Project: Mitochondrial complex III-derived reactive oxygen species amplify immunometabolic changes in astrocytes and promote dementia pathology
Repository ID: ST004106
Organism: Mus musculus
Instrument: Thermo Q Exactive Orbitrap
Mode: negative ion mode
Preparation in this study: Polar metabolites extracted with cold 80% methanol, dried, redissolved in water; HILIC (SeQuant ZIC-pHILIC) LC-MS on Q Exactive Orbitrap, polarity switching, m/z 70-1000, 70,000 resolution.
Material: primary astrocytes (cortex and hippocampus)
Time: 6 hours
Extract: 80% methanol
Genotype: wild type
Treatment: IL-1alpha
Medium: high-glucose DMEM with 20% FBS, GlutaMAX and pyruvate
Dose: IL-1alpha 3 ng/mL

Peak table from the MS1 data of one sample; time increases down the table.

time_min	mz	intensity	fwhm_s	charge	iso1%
11.01	169.834	8.0e4	16	-	-
11.01	153.868	7.9e4	11	-	-
11.01	154.928	7.7e4	7	-	-
11.01	203.092	7.4e4	8	-	-
11.01	187.061	7.0e4	8	-	-
11.01	127.003	6.6e4	6	-	-
11.01	664.116	5.7e4	7	-	-
11.01	155.865	5.1e4	13	-	-
11.01	326.979	4.8e4	5	-	-
11.01	302.064	4.8e4	7	-	-
11.01	299.038	4.6e4	20	-	-
11.01	172.098	4.4e4	14	-	-
11.01	82.041	4.0e4	33	-	-
11.03	239.115	8.9e4	7	-	-
11.03	157.062	7.7e4	86	-	-
11.03	275.994	6.2e4	10	-	-
11.03	131.957	5.9e4	6	-	-
11.03	250.058	5.4e4	8	-	-
11.03	175.086	5.4e4	6	-	-
11.03	181.063	5.3e4	17	-	-
11.03	155.010	4.7e4	38	-	-
11.03	381.023	4.3e4	7	-	-
11.03	222.070	4.2e4	10	-	-
11.03	222.002	3.7e4	11	-	-
11.03	180.976	3.6e4	11	-	-
11.03	149.994	2.7e4	10	-	-
11.05	213.099	3.7e4	8	-	-
11.07	156.912	2.6e5	5	-	-
11.07	158.910	1.3e5	6	-	-
11.07	254.012	4.1e4	6	-	-
11.09	299.099	1.7e5	8	-	-
11.09	459.060	1.2e5	12	-	-
11.09	461.056	8.0e4	11	-	-
11.09	287.101	7.5e4	12	-	-
11.09	642.125	5.3e4	7	-	-
11.09	377.113	5.0e4	10	-	-
11.09	277.991	3.4e4	6	-	-
11.09	644.121	3.2e4	8	-	-
11.09	155.071	2.8e4	26	-	-
11.09	256.009	2.6e4	7	-	-
11.11	437.078	9.7e4	10	-	-
11.11	622.140	5.6e4	8	-	-
11.13	439.074	6.1e4	10	-	-
11.13	121.040	3.5e4	21	-	-
11.13	162.031	3.4e4	14	-	-
11.13	316.011	3.4e4	11	-	-
11.13	130.039	2.8e4	8	-	-
11.15	401.101	3.5e5	12	-	-
11.15	78.959	2.5e5	10	-	-
11.15	584.167	1.3e5	10	-	-
11.15	403.098	1.2e5	10	-	-
11.15	280.036	1.1e5	16	-	-
11.15	620.143	7.0e4	8	-	-
11.15	218.024	5.2e4	6	-	-
11.15	243.077	4.2e4	11	-	-
11.15	336.002	3.7e4	6	-	-
11.15	166.014	2.7e4	11	-	-
11.17	122.985	2.4e5	12	-	-
11.17	286.104	1.3e5	14	-	-
11.17	425.145	1.3e5	9	-	-
11.17	162.019	1.3e5	111	-	-
11.17	175.061	1.1e5	15	-	-
11.17	708.184	9.3e4	9	-	-
11.17	334.126	9.1e4	13	-	-
11.17	672.208	8.6e4	8	-	-
11.17	891.249	7.3e4	7	-	-
11.17	169.040	5.5e4	10	-	-
11.17	730.161	4.5e4	8	-	-
11.17	547.086	4.1e4	9	-	-
11.17	710.181	3.7e4	6	-	-
11.17	149.046	2.7e4	17	-	-
11.19	216.036	2.2e5	5	-	-
11.19	137.024	2.1e5	111	-	-
11.19	316.115	8.9e4	7	-	-
11.19	136.863	6.6e4	7	-	-
11.19	525.118	6.2e4	9	-	-
11.19	231.006	5.4e4	13	-	-
11.19	366.019	5.1e4	11	-	-
11.19	256.236	4.2e4	14	-	-
11.19	433.087	3.5e4	7	-	-
11.21	159.066	1.8e5	26	-	-
11.21	243.098	1.4e5	12	-	-
11.21	364.022	1.1e5	12	-	-
11.21	306.222	9.9e4	14	-	-
11.21	143.108	9.8e4	83	-	-
11.21	205.071	7.4e4	16	-	-
11.21	547.101	6.9e4	13	-	-
11.21	253.092	6.0e4	7	-	-
11.21	169.062	6.0e4	8	-	-
11.21	153.019	5.9e4	75	-	-
11.21	360.046	5.9e4	8	-	-
11.21	179.035	5.2e4	24	-	-
11.21	161.035	5.0e4	19	-	-
11.21	152.046	4.0e4	18	-	-
11.21	136.015	3.4e4	15	-	-
11.21	169.050	3.1e4	15	-	-
11.23	74.025	3.6e5	7	-	-
11.23	157.087	9.8e4	83	-	-
11.23	426.161	8.5e4	11	-	-
11.23	86.025	8.4e4	10	-	-
11.23	354.053	8.3e4	11	-	-
11.23	203.029	6.7e4	67	-	-
11.23	254.078	6.5e4	12	-	-
11.23	356.104	5.9e4	9	-	-
11.23	979.290	5.9e4	8	-	-
11.23	244.059	5.5e4	7	-	-
11.23	179.046	5.3e4	13	-	-
11.23	350.049	5.0e4	9	-	-
11.23	330.053	4.8e4	11	-	-
11.23	142.026	4.5e4	19	-	-
11.23	224.067	4.2e4	11	-	-
11.23	217.003	4.1e4	13	-	-
11.23	142.014	3.9e4	29	-	-
11.23	162.056	3.2e4	7	-	-
11.23	384.090	2.7e4	9	-	-
11.25	76.521	3.0e5	14	-	-
11.25	135.045	2.8e5	401	-	-
11.25	248.033	2.8e5	15	-	-
11.25	241.012	2.0e5	13	-	-
11.25	92.975	1.8e5	88	-	-
11.25	146.025	1.6e5	32	-	-
11.25	333.059	1.4e5	14	-	-
11.25	818.205	1.1e5	13	-	-
11.25	511.124	1.0e5	11	-	-
11.25	391.020	9.5e4	39	-	-
11.25	304.060	9.1e4	11	-	-
11.25	230.022	7.6e4	10	-	-
11.25	171.102	7.3e4	37	-	-
11.25	166.051	7.0e4	53	-	-
11.25	555.115	6.9e4	11	-	-
11.25	165.055	6.8e4	86	-	-
11.25	177.034	6.6e4	6	-	-
11.25	386.016	5.5e4	11	-	-
11.25	254.068	5.5e4	6	-	-
11.25	297.076	5.2e4	9	-	-
11.25	113.061	4.9e4	21	-	-
11.25	341.109	4.9e4	12	-	-
11.25	587.118	4.8e4	12	-	-
11.25	150.019	4.4e4	26	-	-
11.25	401.130	4.1e4	21	-	-
11.25	114.028	3.6e4	12	-	-
11.25	366.031	3.5e4	7	-	-
11.27	388.066	1.5e5	12	-	-
11.27	167.035	8.4e4	29	-	-
11.27	94.972	6.4e4	63	-	-
11.27	114.936	5.4e4	7	-	-
11.27	199.170	5.1e4	20	-	-
11.27	232.082	4.4e4	13	-	-
11.27	160.007	4.4e4	11	-	-
11.27	521.131	3.4e4	7	-	-
11.29	173.056	3.2e4	11	-	-
11.29	178.044	3.0e4	11	-	-
11.31	657.110	7.0e4	17	-	-
11.31	378.098	3.9e4	11	-	-
11.31	103.004	2.4e4	14	-	-
11.33	611.198	1.5e5	10	1	26
11.33	615.156	1.3e5	10	-	-
11.33	306.047	1.0e5	19	-	-
11.33	548.095	8.8e4	10	1	41
11.33	395.123	8.4e4	13	-	-
11.33	138.031	6.4e4	12	-	-
11.33	386.002	5.7e4	13	-	-
11.33	135.031	5.1e4	10	-	-
11.33	388.000	4.8e4	10	-	-
11.33	636.129	4.7e4	7	-	-
11.33	325.990	4.6e4	8	-	-
11.33	633.180	4.5e4	8	-	-
11.33	410.050	3.0e4	6	-	-
11.33	631.176	2.9e4	5	-	-
11.33	128.072	2.2e4	14	-	-
11.35	403.059	3.5e5	14	-	-
11.35	404.052	1.8e5	15	1	26
11.35	406.001	1.7e5	10	1	21
11.35	267.065	1.7e5	15	-	-
11.35	344.032	9.1e4	8	-	-
11.35	334.070	8.0e4	11	-	-
11.35	426.035	7.5e4	10	-	-
11.35	305.099	7.4e4	12	-	-
11.35	554.176	6.3e4	11	-	-
11.35	503.112	5.0e4	11	-	-
11.35	576.158	4.6e4	8	-	-
11.35	260.088	4.5e4	7	-	-
11.35	377.001	4.4e4	10	-	-
11.35	487.180	4.2e4	5	-	-
11.35	153.067	3.8e4	5	-	-
11.35	133.040	3.3e4	20	-	-
11.35	149.035	3.1e4	19	-	-
11.37	139.007	4.3e4	24	-	-
11.37	196.061	3.0e4	8	-	-
11.37	216.088	2.6e4	14	-	-
11.39	110.036	2.5e4	16	-	-
11.41	382.550	2.5e5	17	-	-
11.41	329.111	2.0e5	14	-	-
11.41	475.097	1.6e5	14	1	34
11.41	164.071	1.2e5	86	-	-
11.41	94.981	1.0e5	28	-	-
11.41	595.140	9.6e4	11	-	-
11.41	497.079	7.8e4	16	-	-
11.41	335.074	7.4e4	11	-	-
11.41	497.094	6.0e4	11	-	-
11.41	119.025	4.4e4	18	-	-
11.41	141.067	3.6e4	18	-	-
11.41	149.994	3.5e4	13	-	-
11.41	134.025	3.2e4	16	-	-
11.41	248.090	2.8e4	14	-	-
11.43	168.027	2.6e5	14	-	-
11.43	145.999	1.9e5	5	-	-
11.43	431.090	1.8e5	19	-	-
11.43	84.951	1.7e5	14	-	-
11.43	146.055	1.5e5	13	-	-
11.43	202.072	1.3e5	17	-	-
11.43	201.981	1.2e5	13	-	-
11.43	591.182	1.1e5	12	-	-
11.43	110.025	1.1e5	93	-	-
11.43	146.057	9.9e4	13	-	-
11.43	146.033	8.5e4	8	-	-
11.43	269.075	8.4e4	14	-	-
11.43	343.090	7.8e4	11	-	-
11.43	257.176	7.7e4	82	-	-
11.43	475.112	6.9e4	11	-	-
11.43	227.960	5.6e4	11	-	-
11.43	250.019	5.3e4	16	-	-
11.43	766.106	5.2e4	16	-	-
11.43	149.061	3.5e4	19	-	-
11.43	416.115	2.6e4	8	-	-
11.45	231.931	3.1e5	6	-	-
11.45	203.992	1.8e5	11	-	-
11.45	206.001	1.6e5	11	-	-
11.45	205.989	1.0e5	5	-	-
11.45	316.116	6.7e4	8	-	-
11.45	488.161	6.7e4	13	-	-
11.45	138.971	5.3e4	5	-	-
11.45	128.039	4.6e4	16	-	-
11.45	165.067	4.0e4	13	-	-
11.45	217.003	3.9e4	11	-	-
11.45	112.052	3.6e4	30	-	-
11.47	244.022	2.5e5	13	-	-
11.47	228.049	1.7e5	14	-	-
11.47	293.098	1.1e5	12	-	-
11.47	383.051	9.6e4	13	-	-
11.47	534.160	9.5e4	10	-	-
11.47	147.020	8.4e4	82	-	-
11.47	331.055	7.9e4	10	-	-
11.47	427.156	7.5e4	11	-	-
11.47	163.015	5.2e4	18	-	-
11.47	129.032	4.3e4	7	-	-
11.47	97.029	4.1e4	30	-	-
11.47	155.035	4.1e4	12	-	-
11.47	136.048	4.1e4	7	-	-
11.47	186.041	3.4e4	23	-	-
11.47	345.070	3.1e4	14	-	-
11.51	228.036	2.6e5	16	-	-
11.51	280.103	2.3e5	16	-	-
11.51	337.062	1.7e5	18	-	-
11.51	146.037	1.6e5	18	-	-
11.51	441.098	1.5e5	10	-	-
11.51	615.126	1.4e5	13	-	-
11.51	337.050	1.4e5	19	-	-
11.51	469.125	1.1e5	11	-	-
11.51	79.956	8.7e4	8	-	-
11.51	173.045	7.5e4	31	-	-
11.51	601.129	6.8e4	11	-	-
11.51	624.117	5.1e4	7	-	-
11.51	467.014	5.1e4	6	-	-
11.51	192.033	5.1e4	10	-	-
11.51	176.035	5.0e4	31	-	-
11.51	413.080	4.0e4	13	-	-
11.53	183.970	3.1e5	12	-	-
11.53	455.095	3.1e5	8	1	16
11.53	214.072	2.9e5	13	-	-
11.53	229.083	2.8e5	12	-	-
11.53	573.127	2.3e5	7	-	-
11.53	322.114	2.1e5	7	-	-
11.53	364.037	2.0e5	11	-	-
11.53	595.109	2.0e5	11	-	-
11.53	468.010	1.8e5	7	-	-
11.53	320.011	1.8e5	13	-	-
11.53	455.082	1.4e5	7	-	-
11.53	152.002	1.3e5	12	-	-
11.53	193.035	1.3e5	19	-	-
11.53	268.049	1.2e5	5	-	-
11.53	146.091	1.2e5	14	-	-
11.53	351.066	1.2e5	11	-	-
11.53	455.114	1.1e5	10	-	-
11.53	363.097	9.9e4	13	-	-
11.53	71.517	9.5e4	10	-	-
11.53	192.023	8.9e4	14	-	-
11.53	322.071	8.0e4	14	-	-
11.53	243.044	7.3e4	17	-	-
11.53	406.018	7.2e4	12	-	-
11.53	220.028	6.7e4	10	-	-
11.53	317.065	5.7e4	12	-	-
11.53	256.236	5.3e4	30	-	-
11.53	223.025	5.3e4	11	-	-
11.53	477.076	5.2e4	7	-	-
11.53	171.139	4.7e4	11	-	-
11.53	412.146	4.3e4	6	-	-
11.53	389.037	4.1e4	8	-	-
11.53	246.971	3.6e4	7	-	-
11.55	329.084	2.6e5	10	-	-
11.55	87.045	4.2e4	34	-	-
11.55	368.062	4.1e4	13	-	-
11.57	95.976	3.6e5	16	-	-
11.57	329.096	3.2e5	10	1	11
11.57	258.038	2.0e5	12	-	-
11.57	344.018	1.7e5	13	-	-
11.57	286.073	1.6e5	13	-	-
11.57	259.986	1.6e5	10	-	-
11.57	351.078	1.1e5	11	-	-
11.57	343.099	1.0e5	10	-	-
11.57	197.986	1.0e5	11	-	-
11.57	469.110	9.8e4	11	-	-
11.57	94.030	9.0e4	35	-	-
11.57	219.070	8.2e4	10	-	-
11.57	257.078	7.8e4	13	-	-
11.57	161.058	7.5e4	11	-	-
11.57	121.031	7.5e4	73	-	-
11.57	275.088	6.7e4	11	-	-
11.57	491.092	6.5e4	5	-	-
11.57	469.097	6.3e4	8	-	-
11.57	346.015	5.7e4	8	-	-
11.57	126.056	5.6e4	63	-	-
11.57	450.172	5.0e4	12	-	-
11.57	334.026	4.5e4	7	-	-
11.57	489.113	4.3e4	6	-	-
11.57	140.010	3.2e4	16	-	-
11.59	218.020	1.1e5	12	-	-
11.59	365.081	5.5e4	7	-	-
11.59	133.040	3.2e4	19	-	-
11.61	97.041	6.2e4	60	-	-
11.61	343.127	5.1e4	11	-	-
11.61	132.954	3.7e4	21	-	-
11.63	182.043	2.3e5	12	-	-
11.63	294.083	1.7e5	11	-	-
11.63	160.056	1.2e5	6	-	-
11.63	343.111	1.1e5	7	-	-
11.63	280.020	1.1e5	12	-	-
11.63	171.020	9.8e4	95	-	-
11.63	202.029	7.5e4	18	-	-
11.63	294.036	5.4e4	10	-	-
11.63	230.067	5.1e4	10	-	-
11.63	127.003	4.9e4	6	-	-
11.63	420.034	4.4e4	10	-	-
11.63	365.093	4.4e4	10	-	-
11.63	487.099	4.2e4	10	-	-
11.63	220.017	3.5e4	6	-	-
11.63	269.088	3.1e4	16	-	-
11.63	148.044	2.6e4	12	-	-
11.65	301.065	3.2e5	11	1	13
11.65	253.050	3.0e5	11	-	-
11.65	272.054	2.2e5	11	-	-
11.65	221.024	1.8e5	69	-	-
11.65	144.066	1.5e5	56	-	-
11.65	307.151	1.2e5	11	-	-
11.65	267.072	1.1e5	16	-	-
11.65	441.079	1.0e5	11	-	-
11.65	123.056	8.2e4	83	-	-
11.65	259.056	7.6e4	8	-	-
11.65	230.007	7.1e4	12	-	-
11.65	302.099	6.9e4	10	-	-
11.65	461.082	6.9e4	11	-	-
11.65	547.120	6.9e4	12	-	-
11.65	215.997	6.4e4	10	-	-
11.65	297.076	5.7e4	13	-	-
11.65	196.903	4.7e4	36	-	-
11.65	323.047	4.7e4	9	-	-
11.65	256.919	4.2e4	12	-	-
11.65	181.072	4.1e4	32	-	-
11.65	135.031	3.6e4	17	-	-
11.65	215.067	3.5e4	18	-	-
11.65	866.350	3.4e4	10	-	-
11.65	402.124	3.2e4	6	-	-
11.65	135.050	2.6e4	17	-	-
11.67	287.037	2.1e5	11	1	12
11.67	266.004	2.1e5	21	-	-
11.67	133.027	2.0e5	17	-	-
11.67	266.940	1.7e5	13	-	-
11.67	251.989	1.5e5	15	-	-
11.67	272.883	1.5e5	16	-	-
11.67	301.052	1.4e5	12	1	20
11.67	231.955	1.3e5	12	-	-
11.67	143.976	9.1e4	12	-	-
11.67	383.972	7.3e4	11	-	-
11.67	217.008	4.9e4	11	-	-
11.67	315.096	4.6e4	10	-	-
11.67	271.105	4.5e4	11	-	-
11.67	441.066	4.3e4	5	-	-
11.67	418.068	3.9e4	5	-	-
11.67	413.045	3.9e4	7	-	-
11.67	227.201	3.7e4	54	-	-
11.67	435.026	3.5e4	9	-	-
11.67	141.056	3.5e4	32	-	-
11.67	92.025	2.9e4	15	-	-
11.67	155.071	2.9e4	12	-	-
11.67	185.118	2.8e4	23	-	-
11.67	187.072	2.7e4	9	-	-
11.69	188.962	2.9e5	15	-	-
11.69	241.012	1.0e5	11	-	-
11.69	399.029	4.7e4	6	-	-
11.69	115.921	4.4e4	12	-	-
